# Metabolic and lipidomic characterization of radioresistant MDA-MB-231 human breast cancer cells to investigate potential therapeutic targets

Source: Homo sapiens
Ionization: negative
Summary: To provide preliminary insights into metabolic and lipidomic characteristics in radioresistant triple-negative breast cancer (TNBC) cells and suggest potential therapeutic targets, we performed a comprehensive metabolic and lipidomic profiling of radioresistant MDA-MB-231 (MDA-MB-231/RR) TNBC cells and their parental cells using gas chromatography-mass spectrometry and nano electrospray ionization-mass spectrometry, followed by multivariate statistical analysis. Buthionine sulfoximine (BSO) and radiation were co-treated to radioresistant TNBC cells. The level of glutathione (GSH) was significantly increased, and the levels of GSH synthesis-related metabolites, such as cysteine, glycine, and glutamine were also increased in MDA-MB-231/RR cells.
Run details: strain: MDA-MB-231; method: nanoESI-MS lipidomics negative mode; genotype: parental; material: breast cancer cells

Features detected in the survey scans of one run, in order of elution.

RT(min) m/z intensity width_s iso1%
0.74 559.7 3.9e3 3 -
0.74 837.5 3.8e3 1 47
0.74 761.0 4.8e3 2 -
0.74 757.8 3.6e3 8 -
0.74 576.0 3.5e3 1 -
0.74 1067.5 2.6e3 7 -
0.74 778.5 2.6e3 7 -
0.74 589.0 4.5e3 13 -
0.74 1067.8 2.9e3 6 -
0.74 1063.7 2.4e3 13 -
0.74 590.3 4.7e3 11 51
0.74 836.5 4.2e3 10 -
0.74 806.4 3.8e3 12 -
0.74 1040.7 3.7e3 9 -
0.74 1040.6 3.5e3 4 -
0.74 1039.3 2.3e3 1 -
0.74 1087.4 2.3e3 14 107
0.74 718.6 5.0e3 5 -
0.74 808.5 4.7e3 12 -
0.74 1039.6 3.1e3 20 -
0.74 774.5 3.0e3 4 -
0.74 757.7 3.0e3 4 -
0.74 635.0 2.7e3 3 -
0.74 821.6 2.4e3 10 -
0.75 538.8 5.8e3 7 -
0.75 607.1 5.2e3 3 -
0.75 558.3 4.4e3 4 -
0.75 861.6 4.3e3 6 -
0.75 810.8 3.0e3 3 -
0.75 626.3 3.1e3 8 -
0.75 804.5 2.7e3 3 -
0.75 612.6 4.6e3 6 -
0.75 722.6 2.9e3 3 -
0.75 835.1 2.5e3 2 -
0.75 538.6 5.1e3 2 -
0.75 750.6 2.6e3 6 -
0.75 1039.7 2.3e3 3 -
0.76 565.8 6.1e3 1 -
0.76 785.1 5.5e3 4 -
0.76 550.2 4.4e3 6 -
0.76 834.5 4.3e3 4 -
0.76 576.9 2.7e3 5 -
0.76 816.4 2.7e3 4 -
0.76 534.3 6.0e3 4 -
0.76 588.7 3.4e3 3 -
0.76 615.3 3.1e3 4 -
0.76 1014.5 2.5e3 9 -
0.76 886.6 5.7e3 7 -
0.76 718.7 4.5e3 3 -
0.76 837.6 3.2e3 2 -
0.76 1063.1 2.5e3 5 -
0.76 790.6 4.6e3 5 54
0.76 606.4 3.7e3 6 -
0.76 591.2 3.2e3 5 -
0.76 775.6 2.9e3 6 -
0.76 750.6 2.7e3 6 55
0.76 764.5 2.5e3 4 -
0.76 783.3 2.5e3 6 -
0.76 844.5 2.9e3 9 -
0.76 1060.6 2.3e3 9 -
0.77 538.2 6.4e3 15 -
0.77 507.1 2.7e3 4 -
0.77 577.2 2.6e3 3 -
0.77 635.1 2.3e3 8 -
0.77 511.1 6.1e3 5 47
0.77 787.9 5.6e3 1 -
0.77 582.1 4.4e3 6 -
0.77 759.3 4.4e3 10 -
0.77 818.4 4.2e3 8 -
0.77 532.8 2.7e3 2 -
0.77 540.1 3.8e3 5 -
0.77 511.9 3.0e3 2 -
0.77 598.3 2.7e3 7 -
0.77 864.8 2.7e3 3 -
0.77 862.5 2.6e3 6 -
0.77 1012.5 2.5e3 7 -
0.77 595.1 5.7e3 5 -
0.77 606.8 4.9e3 2 -
0.77 758.4 4.8e3 6 -
0.77 809.9 3.8e3 12 -
0.77 746.6 2.9e3 5 -
0.77 630.8 2.7e3 9 -
0.77 649.0 2.3e3 4 -
0.77 812.1 2.3e3 1 -
0.77 557.0 5.1e3 14 -
0.77 819.5 3.7e3 3 -
0.77 617.6 2.7e3 4 -
0.77 777.5 2.4e3 5 -
0.77 1015.6 2.4e3 1 -
0.77 1062.1 2.3e3 2 -
0.78 568.1 6.0e3 12 39
0.78 616.0 5.1e3 7 -
0.78 560.2 4.5e3 4 -
0.78 549.1 3.5e3 8 -
0.78 615.4 3.1e3 4 -
0.78 633.0 3.0e3 2 -
0.78 550.7 2.4e3 1 -
0.78 748.6 6.2e3 8 41
0.78 538.1 5.8e3 6 -
0.78 582.3 5.4e3 2 -
0.78 612.3 5.1e3 5 -
0.78 611.6 4.9e3 4 -
0.78 606.4 3.7e3 2 -
0.78 618.2 3.5e3 8 -
0.78 636.0 2.6e3 8 -
0.78 862.4 2.4e3 1 -
0.78 591.0 3.8e3 11 -
0.78 597.0 3.7e3 15 -
0.78 613.1 4.6e3 9 -
0.78 581.7 3.5e3 5 -
0.78 775.6 3.4e3 5 -
0.78 889.6 3.2e3 5 63
0.78 888.3 2.6e3 3 -
0.78 766.6 2.5e3 9 -
0.79 606.9 5.2e3 10 -
0.79 865.7 2.4e3 2 75
0.79 816.4 2.5e3 6 -
0.79 791.5 2.3e3 5 -
0.79 534.6 6.5e3 1 -
0.79 861.6 4.0e3 3 -
0.79 569.2 2.8e3 6 -
0.79 804.7 2.5e3 3 -
0.79 1014.7 2.3e3 3 -
0.79 789.5 5.8e3 6 -
0.79 559.5 5.7e3 2 -
0.79 640.2 2.9e3 9 -
0.79 748.3 2.9e3 3 -
0.79 764.5 2.4e3 6 -
0.79 507.9 2.3e3 3 -
0.79 539.3 6.1e3 6 -
0.79 578.2 5.4e3 5 -
0.79 557.0 4.8e3 6 -
0.79 596.7 4.4e3 2 -
0.79 776.6 3.5e3 6 -
0.79 591.8 3.2e3 1 -
0.79 624.1 2.6e3 7 -
0.80 761.4 6.0e3 15 -
0.80 758.1 4.8e3 7 -
0.80 595.7 3.7e3 1 -
0.80 742.6 2.4e3 6 -
0.80 595.3 5.2e3 2 -
0.80 567.7 3.2e3 4 -
0.80 614.4 3.0e3 5 -
0.80 558.6 5.6e3 2 -
0.80 888.6 5.1e3 10 -
0.80 778.5 3.0e3 2 -
0.80 1041.5 2.8e3 15 -
0.80 832.4 2.7e3 8 -
0.80 621.1 2.4e3 12 -
0.80 609.9 4.4e3 1 -
0.80 560.4 4.1e3 1 -
0.80 632.6 3.5e3 4 -
0.80 507.1 2.7e3 4 -
0.80 512.3 2.7e3 2 -
0.80 613.6 2.6e3 1 -
0.80 809.0 3.9e3 8 -
0.80 533.3 3.3e3 7 -
0.80 1041.7 2.9e3 5 -
0.80 749.6 2.7e3 8 -
0.81 810.4 3.3e3 6 -
0.81 1066.2 3.2e3 2 -
0.81 837.5 2.9e3 5 -
0.81 1088.8 2.3e3 4 -
0.81 609.8 5.2e3 5 -
0.81 864.6 4.1e3 7 -
0.81 589.8 3.8e3 1 -
0.81 746.6 2.7e3 3 -
0.81 807.6 6.0e3 7 -
0.81 582.4 5.8e3 13 -
0.81 835.4 3.9e3 1 -
0.81 623.0 2.7e3 7 -
0.81 791.5 2.6e3 4 -
0.81 1039.5 2.5e3 3 -
0.81 1065.3 2.5e3 11 -
0.81 511.1 6.2e3 3 -
0.81 785.0 5.4e3 8 -
0.81 590.1 4.6e3 7 -
0.81 551.2 3.9e3 7 -
0.81 600.3 3.0e3 2 -
0.81 654.4 2.3e3 3 -
0.82 577.9 6.2e3 1 -
0.82 836.7 4.1e3 4 -
0.82 805.5 3.5e3 6 -
0.82 621.2 2.6e3 5 -
0.82 721.8 2.5e3 1 -
0.82 887.2 3.6e3 2 -
0.82 632.9 3.3e3 2 -
0.82 776.6 3.3e3 5 -
0.82 618.3 3.0e3 6 -
0.82 607.1 5.0e3 1 -
0.82 510.4 4.3e3 4 -
0.82 718.6 4.2e3 4 -
0.82 540.1 4.1e3 6 -
0.82 552.1 4.1e3 10 -
0.82 834.2 3.7e3 19 -
0.82 816.5 3.2e3 4 71
0.82 819.5 3.0e3 4 -
0.82 512.2 2.7e3 3 -
0.82 835.7 5.9e3 7 -
0.82 590.5 4.4e3 10 -
0.82 889.6 3.5e3 7 -
0.82 719.8 3.3e3 1 -
0.82 606.4 3.1e3 2 -
0.82 577.4 3.0e3 5 -
0.82 639.8 2.7e3 10 -
0.82 598.0 2.5e3 2 -
0.82 1039.2 2.4e3 8 -
0.82 642.2 2.4e3 3 -
0.82 589.0 4.8e3 8 -
0.82 597.3 3.8e3 23 -
0.82 617.1 3.4e3 8 -
0.82 600.1 2.7e3 11 -
0.82 832.6 2.6e3 8 -
0.82 792.4 2.4e3 7 -
0.83 789.7 5.7e3 1 -
0.83 634.1 2.9e3 7 -
0.83 549.0 2.7e3 3 -
0.83 774.7 2.6e3 2 -
0.83 812.5 2.6e3 5 -
0.83 1042.6 2.5e3 3 63
0.83 808.1 6.1e3 6 -
0.83 588.3 4.6e3 7 -
0.83 1067.5 3.0e3 22 -
0.83 623.8 2.4e3 16 -
0.83 634.8 2.4e3 16 -
0.83 784.0 3.8e3 12 -
0.83 580.2 3.5e3 10 -
0.83 1064.5 3.4e3 2 -
0.83 1040.5 3.2e3 2 -
0.83 581.1 3.0e3 10 -
0.83 579.4 2.6e3 4 -
0.83 1088.4 2.4e3 18 -
0.83 1068.6 4.1e3 2 -
0.83 1040.8 3.3e3 7 -
0.83 599.1 2.4e3 4 -
0.83 612.4 4.9e3 2 -
0.83 510.7 3.9e3 4 -
0.83 775.6 3.4e3 4 -
0.83 1036.7 2.7e3 10 -
0.83 838.5 2.6e3 6 58
0.83 623.9 2.6e3 15 -
0.84 1068.9 3.1e3 3 -
0.84 533.1 3.0e3 8 -
0.84 774.4 3.0e3 4 -
0.84 550.5 2.6e3 2 -
0.84 778.6 2.4e3 4 -
0.84 836.5 4.1e3 9 -
0.84 1037.7 2.9e3 4 -
0.84 550.8 2.9e3 4 -
0.84 842.5 2.8e3 2 -
0.84 1038.3 2.6e3 4 -
0.84 818.5 4.5e3 9 -
0.84 508.7 4.1e3 2 -
0.84 1066.7 3.8e3 6 -
0.84 567.7 3.1e3 2 -
0.84 718.8 3.1e3 1 -
0.84 783.3 2.5e3 10 -
0.84 793.4 2.4e3 2 -
0.84 777.7 2.3e3 3 -
0.84 886.7 5.4e3 6 -
0.84 596.1 5.3e3 5 -
0.84 913.6 3.0e3 6 -
0.84 844.6 2.8e3 4 56
0.84 792.4 2.6e3 14 -
0.84 814.5 2.5e3 7 -
0.84 1014.5 2.5e3 10 -
0.84 805.1 2.4e3 5 -
0.85 608.1 5.7e3 6 -
0.85 612.1 5.1e3 11 -
0.85 567.1 4.9e3 8 -
0.85 582.1 4.6e3 4 -
0.85 864.6 4.1e3 3 -
0.85 569.2 2.8e3 7 -
0.85 773.6 2.5e3 7 -
0.85 757.9 4.0e3 1 -
0.85 809.6 3.8e3 3 -
0.85 775.6 3.4e3 1 -
0.85 606.0 3.3e3 4 -
0.85 641.8 2.4e3 4 -
0.85 1038.9 2.4e3 7 96
0.85 593.6 5.5e3 2 -
0.85 539.3 5.3e3 1 -
0.85 791.4 3.2e3 5 -
0.85 804.4 3.0e3 6 -
0.85 1088.1 2.6e3 4 -
0.85 630.4 2.5e3 3 -
0.85 538.2 5.5e3 6 -
0.85 588.3 5.4e3 3 -
0.85 595.0 5.3e3 10 -
0.85 1064.7 3.3e3 3 -
0.85 831.7 3.1e3 12 -
0.85 622.1 2.3e3 5 -
0.85 592.1 4.4e3 16 -
0.85 718.6 4.3e3 10 71
0.85 606.4 4.1e3 5 -
0.85 581.1 3.3e3 12 -
0.85 636.2 2.5e3 6 -
0.85 861.2 2.4e3 2 -
0.86 610.0 5.3e3 2 -
0.86 616.0 5.0e3 8 -
0.86 590.1 5.0e3 4 -
0.86 806.5 3.2e3 12 -
0.86 533.3 3.1e3 10 -
0.86 623.2 2.5e3 9 -
0.86 548.2 2.3e3 6 -
0.86 560.0 4.7e3 15 -
0.86 861.8 3.7e3 2 -
0.86 626.3 2.3e3 6 -
0.86 608.5 5.5e3 2 -
0.86 746.5 3.0e3 4 -
0.86 889.7 3.0e3 2 -
0.86 883.6 2.9e3 6 -
0.86 1063.7 2.7e3 6 -
0.86 619.0 2.5e3 8 -
0.86 611.7 4.4e3 4 -
0.86 558.1 4.4e3 7 -
0.86 633.0 3.5e3 11 -
0.86 784.4 3.4e3 3 -
0.86 806.1 2.4e3 1 -
0.86 722.5 3.0e3 3 -
0.86 557.7 2.9e3 4 -
0.87 863.6 6.5e3 3 61
0.87 511.1 5.9e3 1 -
0.87 595.3 5.3e3 4 -
0.87 534.2 4.2e3 4 -
0.87 614.1 3.7e3 16 -
0.87 810.3 3.2e3 12 -
0.87 750.6 3.0e3 8 -
0.87 507.3 2.9e3 1 -
0.87 732.4 2.3e3 7 -
0.87 534.5 5.9e3 2 -
0.87 576.0 5.3e3 9 -
0.87 540.2 3.8e3 9 33
0.87 776.6 3.4e3 6 -
0.87 790.1 3.1e3 3 66
0.87 634.9 2.8e3 14 -
0.87 777.4 2.8e3 7 -
0.87 506.9 2.7e3 8 -
0.87 654.5 2.6e3 2 -
0.87 718.3 2.6e3 1 -
0.87 746.5 2.6e3 7 -
0.87 810.8 2.5e3 3 -
0.87 821.5 2.4e3 3 -
0.87 849.5 2.3e3 5 78
0.87 802.4 2.4e3 3 -
0.87 1041.5 2.3e3 13 82
0.87 787.8 6.0e3 2 -
0.87 511.1 5.5e3 4 -
0.87 557.0 4.4e3 8 -
0.87 805.6 4.4e3 3 -
0.87 551.2 3.5e3 7 -
0.87 626.1 3.5e3 1 -
0.87 1065.3 3.3e3 7 -
0.87 591.0 3.2e3 6 -
0.87 749.6 3.0e3 5 -
0.87 618.3 2.5e3 3 -
0.87 1069.7 2.3e3 7 -
0.88 538.9 5.7e3 2 -
0.88 835.8 4.8e3 1 -
0.88 510.8 4.6e3 3 45
0.88 862.5 3.0e3 3 -
0.88 757.5 2.7e3 10 -
0.88 1039.9 2.3e3 1 -
0.88 578.2 5.5e3 10 -
0.88 837.6 3.6e3 4 -
0.88 618.0 3.2e3 6 -
0.88 1041.6 2.5e3 5 -
0.88 1014.8 2.5e3 5 -
0.88 580.6 2.5e3 2 -
0.88 844.5 2.5e3 5 59
0.88 1012.8 2.4e3 9 -
0.88 1054.8 2.3e3 4 -
0.88 816.5 3.1e3 7 -
0.88 550.4 3.0e3 4 -
0.88 883.6 2.9e3 5 -
0.88 861.8 2.7e3 1 -
0.88 592.5 4.2e3 1 -
0.88 790.5 4.0e3 4 60
0.88 888.6 3.9e3 6 -
0.88 512.2 2.7e3 3 -
0.88 606.0 2.5e3 3 -
0.88 835.1 2.4e3 1 -
0.88 620.1 2.3e3 7 -
0.88 807.5 5.7e3 4 -
0.88 556.6 4.3e3 4 -
0.88 630.3 2.6e3 2 -
0.88 508.1 2.4e3 6 -
0.88 719.6 2.4e3 2 -
0.88 624.9 2.3e3 1 -
0.89 818.7 3.2e3 1 -
0.89 551.9 3.0e3 3 -
0.89 615.3 2.9e3 6 -
0.89 862.7 2.8e3 5 -
0.89 580.3 4.2e3 5 -
0.89 773.7 2.8e3 9 -
0.89 610.0 5.3e3 1 -
0.89 616.3 4.8e3 1 -
0.89 508.4 3.1e3 5 -
0.89 593.4 2.9e3 1 -
0.89 838.5 2.7e3 8 -
